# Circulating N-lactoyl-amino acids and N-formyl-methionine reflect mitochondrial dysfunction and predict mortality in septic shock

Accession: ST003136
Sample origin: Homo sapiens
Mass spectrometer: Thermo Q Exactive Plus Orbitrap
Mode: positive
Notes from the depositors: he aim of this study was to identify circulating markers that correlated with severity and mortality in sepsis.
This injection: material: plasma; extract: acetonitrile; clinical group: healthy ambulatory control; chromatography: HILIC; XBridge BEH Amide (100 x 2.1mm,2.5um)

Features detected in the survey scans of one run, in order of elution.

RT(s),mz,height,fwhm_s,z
140,510.393,1.8e5,24,-
140,495.971,1.3e5,12,1
140,127.087,1.0e5,17,-
140,442.352,9.0e4,23,-
140,581.411,8.6e4,11,-
140,176.051,8.2e4,11,-
140,194.085,8.1e4,15,-
140,124.334,7.4e4,20,-
140,509.344,6.9e4,25,-
140,110.184,6.4e4,6,-
140,130.083,6.0e4,24,-
140,600.326,5.1e4,10,-
140,416.337,5.1e4,22,-
140,815.691,5.0e4,12,-
140,104.053,4.9e4,11,-
140,973.624,4.4e4,12,-
140,153.003,4.4e4,14,-
140,279.123,4.1e4,15,-
140,105.110,4.1e4,17,-
140,169.170,3.8e4,16,-
141,483.327,4.1e5,22,1
141,478.329,2.6e5,10,1
141,338.232,1.3e5,18,-
141,329.252,1.1e5,20,-
141,191.022,8.2e4,14,-
141,659.290,8.1e4,23,-
141,989.655,7.1e4,13,1
141,155.071,7.1e4,18,-
141,541.368,6.2e4,11,-
141,552.377,5.9e4,7,-
141,211.119,5.1e4,7,-
141,197.001,4.1e4,15,-
141,319.129,3.9e4,11,-
141,454.327,3.9e4,12,-
141,963.639,3.7e4,6,-
141,230.175,3.7e4,16,-
143,496.704,1.0e5,7,-
143,98.060,5.2e4,17,-
143,151.061,4.9e4,7,-
143,218.150,4.7e4,8,-
143,144.102,4.0e4,9,-
143,560.334,3.5e4,11,-
144,183.113,2.1e5,13,-
144,765.987,1.4e5,7,2
144,108.044,9.0e4,13,-
144,279.170,8.6e4,17,-
144,93.021,7.4e4,72,-
144,778.489,6.7e4,7,-
144,202.994,5.2e4,39,-
145,468.308,1.1e6,21,1
145,454.292,1.0e6,23,1
145,175.048,8.1e5,14,-
145,480.309,4.7e5,23,1
145,386.290,3.0e5,26,1
145,503.295,2.7e5,23,-
145,540.365,1.9e5,15,-
145,72.081,1.6e5,7,-
145,146.980,1.1e5,11,-
145,504.344,9.4e4,29,-
145,448.306,5.7e4,17,-
145,276.199,5.2e4,17,-
145,787.664,5.1e4,9,-
145,159.970,4.8e4,11,-
145,540.304,4.6e4,7,-
145,949.624,4.5e4,10,-
145,241.093,4.3e4,5,-
145,548.275,3.7e4,6,-
145,336.215,3.6e4,10,-
145,266.106,3.6e4,8,-
145,212.164,3.4e4,6,-
146,160.097,3.0e5,11,-
146,500.276,2.3e5,20,1
146,516.306,2.1e5,9,1
146,104.992,1.7e5,16,-
146,388.306,1.6e5,19,1
146,504.306,1.4e5,11,-
146,274.183,1.3e5,15,-
146,384.274,1.3e5,19,-
146,414.321,9.4e4,24,1
146,490.291,9.2e4,13,-
146,412.305,8.5e4,19,-
146,524.275,8.3e4,8,-
146,134.081,7.9e4,8,-
146,131.049,6.7e4,18,-
146,148.097,6.5e4,6,-
146,130.065,6.1e4,15,-
146,603.299,6.0e4,8,-
146,532.280,5.8e4,9,-
146,576.280,5.7e4,8,-
146,235.173,5.3e4,9,-
146,147.076,4.5e4,7,-
146,318.181,4.2e4,9,-
146,618.246,4.1e4,9,-
146,251.077,4.1e4,9,-
146,87.055,4.0e4,48,-
146,112.051,3.9e4,5,-
146,172.152,3.9e4,11,-
146,142.086,3.7e4,14,-
146,598.266,3.7e4,10,-
146,538.349,3.4e4,5,-
148,168.066,2.1e5,10,1
148,129.066,1.5e5,9,-
148,150.055,1.1e5,11,-
148,145.097,1.1e5,6,-
148,109.032,8.8e4,8,-
148,148.982,4.5e4,4,-
148,268.170,3.6e4,13,-
148,106.086,3.6e4,9,-
148,129.102,3.5e4,14,-
149,302.233,2.7e5,21,1
149,141.004,1.2e5,9,-
153,121.072,7.0e5,4,1
153,172.040,3.8e5,6,-
153,476.275,1.2e5,15,1
154,96.044,2.9e5,12,1
154,167.079,1.5e5,9,-
154,162.986,1.0e5,9,-
154,265.116,6.7e4,38,-
155,312.217,4.0e5,22,-
155,102.066,3.2e5,10,1
155,140.068,7.3e4,17,-
155,111.020,7.2e4,13,-
155,283.140,5.7e4,13,-
155,218.007,5.3e4,17,-
155,155.154,5.1e4,17,-
157,330.227,4.4e4,23,-
158,188.014,1.3e5,10,-
158,191.017,9.5e4,10,-
158,264.009,5.2e4,15,-
159,90.037,6.7e4,14,-
159,234.043,6.2e4,13,-
160,150.058,7.4e5,11,1
160,86.060,7.3e5,13,1
160,208.112,1.2e5,10,-
160,113.071,6.5e4,15,-
160,199.083,4.3e4,13,-
160,195.116,4.2e4,11,-
162,450.321,1.8e5,32,-
162,144.928,1.1e5,17,-
162,211.119,6.4e4,11,-
162,123.941,5.4e4,20,-
162,105.037,5.1e4,15,-
162,267.078,4.9e4,11,-
162,132.048,4.9e4,13,-
162,139.050,4.2e4,14,-
162,221.158,3.5e4,8,-
162,108.048,3.5e4,11,-
162,221.065,3.4e4,10,-
163,167.093,3.3e5,14,1
163,128.954,2.7e5,17,-
164,245.096,4.2e4,9,-
167,204.134,8.3e4,11,-
167,291.253,7.3e4,10,-
167,329.140,3.4e4,13,-
168,146.081,5.0e5,10,1
168,91.054,4.2e5,11,1
168,128.082,3.2e5,10,-
168,88.076,3.1e5,49,-
168,136.112,3.1e5,10,1
168,107.967,2.0e5,36,-
168,119.086,1.7e5,11,-
168,432.311,1.2e5,30,1
168,300.217,1.1e5,22,1
168,235.119,7.3e4,11,-
168,142.061,7.0e4,13,-
168,325.089,6.1e4,11,-
168,198.149,3.6e4,16,-
169,512.335,8.6e5,23,1
169,118.086,6.8e5,29,-
169,370.048,8.0e4,21,-
169,271.165,7.6e4,23,-
169,414.300,7.0e4,32,1
169,154.098,6.3e4,11,-
169,290.230,6.2e4,16,-
169,451.325,5.4e4,32,-
169,172.097,5.3e4,80,-
169,212.103,5.3e4,10,-
169,189.056,5.2e4,11,-
169,323.027,3.7e4,14,-
169,386.022,3.5e4,20,-
169,127.039,3.5e4,20,-
171,285.071,3.4e5,23,1
171,132.987,2.6e5,10,-
171,534.316,2.2e5,28,-
171,135.997,2.1e5,10,-
171,360.274,1.9e5,18,1
171,358.259,1.8e5,19,1
171,256.300,1.7e5,117,-
171,313.218,1.2e5,25,-
171,525.171,1.1e5,20,1
171,307.053,1.0e5,24,1
171,167.074,9.5e4,9,-
171,301.045,8.9e4,19,-
171,248.168,8.8e4,16,-
171,139.988,7.4e4,27,-
171,547.153,7.0e4,15,1
171,234.085,6.2e4,9,-
171,569.257,4.1e4,18,-
171,564.301,3.9e4,18,-
171,377.155,3.9e4,23,-
